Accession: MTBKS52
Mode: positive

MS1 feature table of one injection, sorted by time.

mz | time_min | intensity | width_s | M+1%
595.275 | 11.13 | 1.4e1 | 5 | -
480.293 | 11.14 | 3.5e1 | 4 | -
139.986 | 11.15 | 3.7e1 | 15 | -
488.239 | 11.15 | 1.6e1 | 5 | -
337.264 | 11.16 | 6.1e1 | 5 | -
154.984 | 11.16 | 1.6e1 | 5 | -
111.979 | 11.18 | 2.0e1 | 6 | -
636.184 | 11.18 | 1.5e1 | 4 | -
452.232 | 11.19 | 4.2e1 | 5 | -
487.226 | 11.20 | 5.3e1 | 6 | -
182.960 | 11.20 | 1.4e1 | 3 | -
334.239 | 11.20 | 6.2e1 | 10 | -
601.252 | 11.20 | 4.8e1 | 10 | -
337.269 | 11.20 | 4.7e1 | 3 | -
633.182 | 11.20 | 4.1e1 | 11 | -
128.950 | 11.20 | 3.0e1 | 9 | -
140.994 | 11.21 | 1.9e1 | 11 | -
542.311 | 11.22 | 7.0e1 | 6 | 44
113.959 | 11.23 | 4.8e1 | 7 | -
637.203 | 11.23 | 2.4e1 | 4 | -
241.876 | 11.25 | 1.8e1 | 9 | -
505.243 | 11.25 | 5.7e1 | 8 | 32
141.956 | 11.25 | 3.7e1 | 3 | -
338.271 | 11.25 | 2.6e1 | 3 | -
157.080 | 11.25 | 1.8e1 | 7 | -
139.987 | 11.26 | 3.0e1 | 10 | -
261.215 | 11.26 | 2.4e1 | 4 | -
634.196 | 11.26 | 1.8e1 | 6 | -
140.989 | 11.26 | 1.7e1 | 6 | -
524.271 | 11.28 | 3.2e1 | 5 | -
532.329 | 11.28 | 2.4e1 | 4 | -
337.264 | 11.29 | 6.9e1 | 5 | -
130.963 | 11.29 | 2.8e1 | 13 | -
528.226 | 11.31 | 2.3e1 | 5 | -
632.180 | 11.31 | 3.0e1 | 3 | -
543.306 | 11.32 | 2.7e1 | 3 | -
601.241 | 11.34 | 5.1e1 | 11 | -
470.237 | 11.35 | 3.1e1 | 3 | -
354.266 | 11.35 | 2.6e1 | 11 | -
113.010 | 11.35 | 1.6e1 | 8 | -
143.957 | 11.36 | 3.0e1 | 21 | -
110.015 | 11.36 | 2.8e1 | 7 | -
637.194 | 11.36 | 2.3e1 | 9 | -
392.164 | 11.36 | 1.5e1 | 6 | -
337.263 | 11.36 | 7.3e1 | 7 | 31
507.265 | 11.37 | 5.0e1 | 3 | -
489.251 | 11.37 | 4.3e1 | 5 | -
186.960 | 11.37 | 3.5e1 | 10 | -
154.981 | 11.37 | 2.0e1 | 4 | -
410.193 | 11.37 | 1.7e1 | 3 | -
128.947 | 11.38 | 3.2e1 | 17 | -
1026.534 | 11.39 | 1.8e1 | 5 | -
336.254 | 11.40 | 6.2e1 | 9 | -
141.955 | 11.40 | 3.7e1 | 6 | -
287.628 | 11.40 | 2.0e1 | 3 | -
480.282 | 11.41 | 4.8e1 | 6 | -
497.302 | 11.41 | 3.4e1 | 3 | -
482.320 | 11.41 | 2.9e1 | 7 | -
452.231 | 11.42 | 5.1e1 | 16 | -
460.271 | 11.42 | 3.1e1 | 6 | -
412.195 | 11.42 | 3.0e1 | 5 | -
529.239 | 11.42 | 7.7e1 | 19 | -
505.237 | 11.42 | 3.5e1 | 7 | -
543.306 | 11.43 | 3.1e1 | 4 | -
287.621 | 11.43 | 2.3e1 | 5 | -
412.200 | 11.44 | 3.1e1 | 11 | -
580.278 | 11.45 | 6.8e1 | 6 | -
635.177 | 11.45 | 4.5e1 | 7 | -
637.188 | 11.45 | 2.8e1 | 3 | -
508.261 | 11.46 | 2.1e1 | 5 | -
596.293 | 11.46 | 1.6e1 | 3 | -
527.227 | 11.47 | 8.0e1 | 19 | -
357.259 | 11.47 | 2.0e1 | 3 | -
984.519 | 11.47 | 1.7e1 | 10 | -
471.128 | 11.47 | 1.8e1 | 4 | -
497.295 | 11.48 | 2.8e1 | 5 | -
568.205 | 11.48 | 2.0e1 | 3 | -
538.291 | 11.49 | 8.0e1 | 12 | -
261.215 | 11.49 | 6.1e1 | 5 | -
488.235 | 11.49 | 3.9e1 | 13 | -
141.953 | 11.49 | 3.6e1 | 2 | -
186.955 | 11.49 | 3.2e1 | 4 | -
523.288 | 11.50 | 8.5e1 | 5 | -
471.231 | 11.50 | 3.0e1 | 6 | -
334.234 | 11.51 | 3.0e1 | 12 | -
569.231 | 11.51 | 2.4e1 | 3 | -
165.986 | 11.51 | 1.6e1 | 8 | -
139.985 | 11.52 | 3.6e1 | 7 | -
558.163 | 11.52 | 2.1e1 | 7 | -
130.966 | 11.52 | 1.8e1 | 7 | -
460.275 | 11.53 | 3.1e1 | 4 | -
500.261 | 11.53 | 3.8e1 | 6 | -
184.978 | 11.54 | 2.5e1 | 5 | -
338.265 | 11.54 | 2.3e1 | 3 | -
261.213 | 11.55 | 4.4e1 | 5 | -
982.504 | 11.56 | 1.5e1 | 4 | -
336.256 | 11.57 | 7.6e1 | 7 | -
452.234 | 11.57 | 4.8e1 | 9 | -
480.286 | 11.57 | 3.9e1 | 3 | -
561.170 | 11.58 | 2.6e1 | 6 | -
511.243 | 11.58 | 1.7e1 | 4 | -
984.541 | 11.58 | 1.7e1 | 3 | -
333.234 | 11.58 | 6.8e1 | 6 | -
528.229 | 11.58 | 2.4e1 | 6 | -
546.334 | 11.58 | 2.3e1 | 7 | -
619.263 | 11.59 | 5.1e1 | 5 | -
620.253 | 11.59 | 2.5e1 | 5 | -
469.217 | 11.60 | 5.9e1 | 5 | 40
532.337 | 11.60 | 3.3e1 | 8 | -
489.249 | 11.60 | 3.2e1 | 4 | -
522.693 | 11.60 | 1.4e1 | 4 | -
641.252 | 11.61 | 1.6e1 | 5 | -
480.293 | 11.62 | 4.4e1 | 3 | -
546.344 | 11.62 | 1.7e1 | 4 | -
112.513 | 11.62 | 1.6e1 | 15 | -
143.959 | 11.63 | 2.6e1 | 5 | -
111.516 | 11.64 | 2.4e1 | 26 | -
354.265 | 11.65 | 3.8e1 | 6 | -
140.987 | 11.65 | 1.7e1 | 3 | -
157.999 | 11.65 | 1.5e1 | 3 | -
100.503 | 11.67 | 2.9e1 | 4 | -
601.244 | 11.67 | 2.4e1 | 5 | -
579.275 | 11.68 | 8.5e1 | 7 | -
145.946 | 11.69 | 1.7e1 | 4 | -
241.872 | 11.69 | 1.5e1 | 4 | -
141.957 | 11.69 | 4.5e1 | 15 | -
113.960 | 11.69 | 4.5e1 | 6 | -
184.982 | 11.69 | 2.6e1 | 5 | -
115.961 | 11.71 | 3.0e1 | 13 | -
139.987 | 11.72 | 3.8e1 | 5 | -
112.514 | 11.73 | 2.2e1 | 13 | -
354.258 | 11.74 | 2.5e1 | 4 | -
619.263 | 11.75 | 4.6e1 | 4 | -
130.961 | 11.75 | 1.7e1 | 4 | -
110.015 | 11.75 | 3.3e1 | 50 | -
113.011 | 11.75 | 2.1e1 | 16 | -
454.287 | 11.76 | 1.7e1 | 6 | -
279.227 | 11.77 | 5.9e1 | 8 | -
489.255 | 11.79 | 5.2e1 | 4 | -
141.961 | 11.79 | 4.7e1 | 4 | -
143.954 | 11.80 | 2.8e1 | 9 | -
619.261 | 11.80 | 3.9e1 | 3 | -
128.949 | 11.81 | 3.1e1 | 25 | -
338.273 | 11.81 | 2.5e1 | 5 | -
336.252 | 11.81 | 2.5e1 | 4 | -
158.957 | 11.82 | 4.6e1 | 4 | -
111.979 | 11.83 | 1.7e1 | 14 | -
487.135 | 11.83 | 1.4e1 | 3 | -
489.247 | 11.84 | 5.5e1 | 4 | 30
496.327 | 11.87 | 8.5e1 | 17 | -
141.955 | 11.87 | 3.5e1 | 3 | -
336.257 | 11.87 | 3.3e1 | 7 | -
433.226 | 11.88 | 5.0e1 | 4 | -
184.978 | 11.88 | 2.7e1 | 5 | -
279.223 | 11.89 | 3.5e1 | 2 | -
128.952 | 11.89 | 2.5e1 | 6 | -
112.515 | 11.89 | 1.9e1 | 5 | -
534.370 | 11.91 | 2.4e1 | 3 | -
158.959 | 11.93 | 6.1e1 | 15 | -
269.202 | 11.96 | 3.5e1 | 4 | -
471.242 | 11.97 | 2.1e1 | 8 | -
433.225 | 11.97 | 6.9e1 | 6 | -
141.956 | 11.98 | 5.0e1 | 3 | -
455.360 | 11.98 | 2.2e1 | 3 | -
243.877 | 11.98 | 1.5e1 | 8 | -
454.365 | 11.99 | 6.7e1 | 8 | -
467.351 | 11.99 | 4.1e1 | 5 | -
528.395 | 12.00 | 6.3e1 | 12 | -
577.374 | 12.00 | 3.9e1 | 3 | -
269.197 | 12.00 | 3.6e1 | 8 | -
498.391 | 12.01 | 3.7e1 | 7 | -
572.425 | 12.01 | 3.4e1 | 8 | -
411.336 | 12.01 | 2.4e1 | 7 | -
115.959 | 12.01 | 2.1e1 | 6 | -
113.961 | 12.02 | 4.7e1 | 34 | -
542.407 | 12.02 | 1.8e1 | 8 | -
621.411 | 12.02 | 1.7e1 | 4 | -
112.515 | 12.02 | 2.6e1 | 5 | -
241.876 | 12.02 | 1.5e1 | 5 | -
291.243 | 12.03 | 5.6e1 | 8 | -
503.340 | 12.03 | 3.2e1 | 3 | -
503.347 | 12.04 | 2.7e1 | 11 | -
113.012 | 12.04 | 2.7e1 | 9 | -
416.302 | 12.04 | 2.5e1 | 8 | -
380.316 | 12.05 | 7.6e1 | 10 | -
336.271 | 12.05 | 6.7e1 | 5 | -
533.354 | 12.05 | 6.0e1 | 14 | -
424.345 | 12.05 | 4.8e1 | 5 | -
619.267 | 12.05 | 1.5e1 | 4 | -
459.317 | 12.06 | 6.4e1 | 16 | -
410.334 | 12.06 | 6.1e1 | 5 | -
528.404 | 12.06 | 5.7e1 | 6 | -
467.346 | 12.06 | 3.8e1 | 3 | -
468.370 | 12.06 | 3.3e1 | 5 | -
534.349 | 12.06 | 2.4e1 | 6 | -
158.957 | 12.07 | 5.8e1 | 30 | -
141.954 | 12.07 | 3.8e1 | 14 | -
140.990 | 12.07 | 2.5e1 | 6 | -
437.329 | 12.07 | 1.9e1 | 7 | -
423.324 | 12.08 | 7.5e1 | 10 | -
410.341 | 12.08 | 6.4e1 | 11 | -
579.272 | 12.08 | 6.0e1 | 8 | -
100.506 | 12.08 | 4.4e1 | 21 | -
111.516 | 12.08 | 3.6e1 | 36 | -
577.375 | 12.08 | 2.5e1 | 3 | -
184.981 | 12.08 | 3.7e1 | 14 | -
128.949 | 12.09 | 3.2e1 | 4 | -
352.296 | 12.09 | 2.5e1 | 6 | -
111.980 | 12.09 | 1.5e1 | 5 | -
358.260 | 12.10 | 6.9e1 | 10 | -
139.984 | 12.10 | 5.1e1 | 29 | -
490.337 | 12.10 | 3.0e1 | 6 | -
154.969 | 12.10 | 1.5e1 | 6 | -
581.325 | 12.10 | 1.5e1 | 3 | -
423.319 | 12.11 | 6.3e1 | 5 | -
393.313 | 12.11 | 3.1e1 | 7 | -
416.291 | 12.11 | 3.1e1 | 8 | -
157.999 | 12.11 | 1.5e1 | 11 | -
433.217 | 12.13 | 3.1e1 | 6 | -
397.326 | 12.13 | 2.2e1 | 4 | -
529.404 | 12.13 | 1.5e1 | 5 | -
455.290 | 12.14 | 6.6e1 | 8 | -
349.283 | 12.14 | 4.1e1 | 11 | -
115.962 | 12.14 | 2.7e1 | 32 | -
352.302 | 12.16 | 2.6e1 | 4 | -
112.515 | 12.16 | 2.4e1 | 7 | -
532.366 | 12.18 | 1.8e1 | 3 | -
262.135 | 12.18 | 1.8e1 | 7 | -
350.306 | 12.18 | 1.7e1 | 3 | -
396.318 | 12.19 | 5.1e1 | 2 | -
372.278 | 12.19 | 3.3e1 | 9 | -
597.284 | 12.19 | 2.5e1 | 7 | -
327.244 | 12.19 | 7.4e1 | 20 | -
241.882 | 12.19 | 2.2e1 | 5 | -
436.276 | 12.19 | 1.8e1 | 5 | -
113.010 | 12.19 | 1.7e1 | 9 | -
117.955 | 12.19 | 1.5e1 | 3 | -
459.315 | 12.20 | 4.7e1 | 4 | -
518.310 | 12.22 | 4.3e1 | 5 | -
184.982 | 12.22 | 3.7e1 | 4 | -
143.953 | 12.22 | 3.1e1 | 3 | -
480.298 | 12.22 | 2.7e1 | 11 | -
328.248 | 12.22 | 2.3e1 | 4 | -
579.282 | 12.23 | 6.1e1 | 19 | -
393.310 | 12.23 | 2.6e1 | 5 | -
576.407 | 12.24 | 1.4e1 | 4 | -
349.288 | 12.28 | 3.1e1 | 6 | -
283.219 | 12.28 | 2.3e1 | 14 | -
416.315 | 12.28 | 1.9e1 | 4 | -
372.270 | 12.29 | 2.2e1 | 6 | -
117.951 | 12.29 | 1.4e1 | 6 | -
493.299 | 12.30 | 3.1e1 | 6 | -
449.274 | 12.31 | 3.4e1 | 4 | -
433.221 | 12.31 | 3.0e1 | 8 | -
112.514 | 12.33 | 2.2e1 | 11 | -
335.250 | 12.34 | 4.9e1 | 6 | -
184.985 | 12.34 | 4.1e1 | 6 | -
138.970 | 12.34 | 1.5e1 | 4 | -
243.883 | 12.35 | 2.2e1 | 7 | -
113.964 | 12.35 | 3.4e1 | 7 | -
140.952 | 12.37 | 2.0e1 | 5 | -
101.066 | 12.38 | 1.6e1 | 4 | -
141.954 | 12.40 | 3.1e1 | 10 | -
241.883 | 12.42 | 2.1e1 | 3 | -
335.250 | 12.43 | 4.2e1 | 3 | -
140.989 | 12.43 | 3.1e1 | 7 | -
184.979 | 12.44 | 3.5e1 | 6 | -
371.271 | 12.46 | 2.3e1 | 4 | -
113.010 | 12.46 | 2.3e1 | 4 | -
154.964 | 12.46 | 2.0e1 | 6 | -
143.955 | 12.48 | 4.4e1 | 27 | -
366.362 | 12.49 | 2.2e1 | 5 | -
130.960 | 12.51 | 1.5e1 | 10 | -
524.337 | 12.52 | 3.6e1 | 5 | -
605.408 | 12.52 | 1.8e1 | 10 | -
561.390 | 12.54 | 2.7e1 | 14 | -
241.883 | 12.55 | 1.5e1 | 4 | -
517.364 | 12.56 | 5.1e1 | 6 | -
517.359 | 12.57 | 6.3e1 | 13 | -
512.404 | 12.57 | 3.4e1 | 11 | -
184.979 | 12.57 | 4.2e1 | 7 | -
182.958 | 12.57 | 3.5e1 | 7 | -
149.019 | 12.57 | 3.0e1 | 9 | -
140.954 | 12.58 | 1.4e1 | 6 | -
143.958 | 12.60 | 3.7e1 | 4 | -
366.359 | 12.60 | 2.3e1 | 4 | -
145.949 | 12.62 | 2.2e1 | 5 | -
451.357 | 12.62 | 2.7e1 | 7 | -
223.983 | 12.62 | 2.7e1 | 8 | -
111.516 | 12.63 | 4.0e1 | 35 | -
139.986 | 12.64 | 5.5e1 | 25 | -
301.135 | 12.64 | 4.5e1 | 9 | -
140.992 | 12.65 | 2.8e1 | 3 | -
137.961 | 12.65 | 1.7e1 | 6 | -
157.080 | 12.66 | 1.9e1 | 8 | -
243.880 | 12.68 | 1.9e1 | 5 | -
184.982 | 12.69 | 4.2e1 | 8 | -
112.517 | 12.69 | 2.0e1 | 3 | -
117.961 | 12.69 | 1.5e1 | 5 | -
223.983 | 12.70 | 1.6e1 | 3 | -
100.008 | 12.71 | 1.7e1 | 13 | -
561.373 | 12.71 | 1.7e1 | 4 | -
140.995 | 12.72 | 2.6e1 | 3 | -
158.958 | 12.73 | 4.1e1 | 28 | -
157.080 | 12.73 | 2.2e1 | 5 | -
101.067 | 12.74 | 1.8e1 | 10 | -
113.963 | 12.75 | 3.5e1 | 19 | -
141.985 | 12.77 | 2.6e1 | 3 | -
366.367 | 12.79 | 2.4e1 | 8 | -
241.881 | 12.79 | 2.4e1 | 8 | -
110.015 | 12.79 | 3.2e1 | 28 | -
115.963 | 12.79 | 2.8e1 | 11 | -
474.347 | 12.79 | 2.5e1 | 6 | -
101.070 | 12.79 | 1.4e1 | 5 | -
186.975 | 12.81 | 3.2e1 | 6 | -
338.269 | 12.83 | 4.5e1 | 8 | -
137.960 | 12.83 | 1.8e1 | 9 | -
157.084 | 12.83 | 1.5e1 | 8 | -
510.278 | 12.83 | 1.5e1 | 4 | -
338.273 | 12.84 | 5.1e1 | 7 | -
430.319 | 12.84 | 3.4e1 | 4 | -
165.980 | 12.84 | 2.1e1 | 5 | -
241.884 | 12.84 | 2.1e1 | 3 | -
117.955 | 12.84 | 1.4e1 | 6 | -
182.966 | 12.85 | 3.3e1 | 5 | -
386.281 | 12.85 | 2.1e1 | 4 | -
184.980 | 12.86 | 4.4e1 | 15 | -
112.517 | 12.86 | 2.4e1 | 3 | -
111.518 | 12.87 | 3.9e1 | 10 | -
128.948 | 12.87 | 2.3e1 | 5 | -
139.984 | 12.89 | 6.7e1 | 12 | -
140.993 | 12.89 | 3.2e1 | 12 | -
509.273 | 12.91 | 5.3e1 | 16 | -
101.067 | 12.91 | 1.8e1 | 5 | -
531.257 | 12.92 | 7.7e1 | 21 | 33
157.079 | 12.92 | 1.6e1 | 5 | -
110.017 | 12.93 | 3.0e1 | 12 | -
517.365 | 12.94 | 1.6e1 | 5 | -
139.987 | 12.95 | 6.0e1 | 3 | -
363.304 | 12.96 | 3.1e1 | 4 | -
113.961 | 12.96 | 2.7e1 | 8 | -
223.988 | 12.96 | 1.5e1 | 8 | -
565.204 | 12.97 | 2.1e1 | 3 | -
113.012 | 12.98 | 2.7e1 | 32 | -
563.193 | 12.98 | 2.0e1 | 6 | -
165.981 | 12.98 | 1.8e1 | 7 | -
532.269 | 13.00 | 3.1e1 | 5 | -
112.515 | 13.00 | 2.9e1 | 12 | -
241.878 | 13.00 | 1.8e1 | 4 | -
619.426 | 13.00 | 1.6e1 | 7 | -
509.281 | 13.01 | 4.3e1 | 6 | -
137.960 | 13.01 | 1.6e1 | 4 | -
110.015 | 13.04 | 2.1e1 | 12 | -
143.957 | 13.05 | 4.8e1 | 17 | -
430.307 | 13.05 | 1.6e1 | 4 | -
186.963 | 13.06 | 4.1e1 | 4 | -
158.956 | 13.06 | 3.1e1 | 10 | -
363.302 | 13.06 | 1.5e1 | 5 | -
342.258 | 13.07 | 1.5e1 | 5 | -
165.985 | 13.08 | 1.8e1 | 5 | -
143.955 | 13.10 | 4.5e1 | 9 | -
113.958 | 13.10 | 3.3e1 | 4 | -
241.874 | 13.10 | 2.2e1 | 5 | -
111.517 | 13.11 | 4.2e1 | 18 | -
895.483 | 13.11 | 1.8e1 | 7 | 44
141.981 | 13.12 | 5.0e1 | 6 | -
110.011 | 13.12 | 3.1e1 | 6 | -
223.984 | 13.13 | 2.5e1 | 9 | -
145.953 | 13.13 | 2.1e1 | 6 | -
570.457 | 13.13 | 1.7e1 | 6 | -
575.409 | 13.14 | 2.6e1 | 5 | -
113.963 | 13.14 | 2.4e1 | 6 | -
531.360 | 13.15 | 3.7e1 | 3 | -
492.153 | 13.15 | 1.4e1 | 4 | -
113.013 | 13.16 | 3.2e1 | 21 | -
143.067 | 13.17 | 1.5e1 | 5 | -
100.008 | 13.17 | 1.7e1 | 7 | -
128.949 | 13.17 | 1.5e1 | 5 | -
489.170 | 13.18 | 1.5e1 | 5 | -
418.228 | 13.19 | 3.1e1 | 6 | -
488.157 | 13.19 | 2.2e1 | 6 | -
157.081 | 13.19 | 1.8e1 | 18 | -
435.248 | 13.20 | 6.0e1 | 3 | -
491.161 | 13.20 | 4.7e1 | 14 | -
869.479 | 13.20 | 1.8e1 | 4 | -
338.273 | 13.21 | 5.7e1 | 3 | -
140.993 | 13.22 | 3.4e1 | 12 | -
429.305 | 13.22 | 1.7e1 | 8 | -
551.339 | 13.22 | 1.4e1 | 4 | -
184.981 | 13.23 | 5.2e1 | 10 | -
340.354 | 13.23 | 4.7e1 | 11 | -
223.982 | 13.23 | 1.7e1 | 8 | -
435.240 | 13.24 | 6.0e1 | 8 | -
526.425 | 13.25 | 2.1e1 | 8 | -
115.963 | 13.26 | 3.2e1 | 21 | -
141.976 | 13.26 | 3.0e1 | 3 | -
375.243 | 13.26 | 1.6e1 | 7 | -
591.080 | 13.26 | 1.5e1 | 5 | -
145.947 | 13.27 | 2.1e1 | 4 | -
338.269 | 13.28 | 5.9e1 | 20 | -
